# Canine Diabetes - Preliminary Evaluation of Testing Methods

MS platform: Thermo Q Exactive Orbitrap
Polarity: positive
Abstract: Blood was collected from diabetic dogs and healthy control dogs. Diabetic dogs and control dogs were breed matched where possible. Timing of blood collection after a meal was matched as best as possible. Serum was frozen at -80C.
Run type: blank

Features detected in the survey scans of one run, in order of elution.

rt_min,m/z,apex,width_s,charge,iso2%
0.05,149.0819,4.9e5,1,-,-
0.05,161.0818,4.7e5,1,-,-
0.06,136.0617,4.5e5,1,-,-
0.06,195.0871,3.2e5,1,-,-
0.06,153.0515,2.9e5,1,-,-
0.06,152.0565,2.4e5,1,-,-
0.06,119.5168,2.4e5,1,-,-
0.06,116.5292,2.3e5,1,-,-
0.06,140.0567,2.3e5,1,-,-
0.06,180.0626,2.0e5,1,-,-
0.06,119.0600,1.8e5,1,-,-
0.06,137.9980,1.5e5,1,-,-
0.06,271.2262,1.4e5,1,-,-
0.06,151.0725,1.2e5,1,-,-
0.06,269.2103,1.2e5,2,-,-
0.06,297.2413,1.0e5,1,-,-
0.06,179.0923,7.2e4,1,-,-
0.06,383.3297,5.6e5,1,-,-
0.06,114.0297,5.1e5,1,-,-
0.06,127.0722,4.9e5,1,-,-
0.06,205.0166,4.5e5,1,-,-
0.06,97.0760,3.9e5,1,-,-
0.06,254.9146,3.9e5,1,-,-
0.06,171.9591,3.7e5,1,-,-
0.06,126.1025,3.7e5,1,-,-
0.06,127.0611,3.4e5,1,-,-
0.06,91.0054,3.0e5,1,-,-
0.06,126.0772,2.9e5,1,-,-
0.06,165.9825,2.8e5,1,-,-
0.06,367.3350,2.7e5,1,-,-
0.06,152.0674,2.7e5,1,-,-
0.06,145.9539,2.1e5,1,-,-
0.06,142.9910,2.1e5,1,-,-
0.06,147.9757,2.0e5,1,-,-
0.06,140.0816,1.9e5,1,-,-
0.06,84.0557,1.9e5,1,-,-
0.06,97.0509,1.8e5,1,-,-
0.06,391.2830,1.7e5,4,-,-
0.06,126.0661,1.6e5,2,-,-
0.06,241.8830,1.6e5,1,-,-
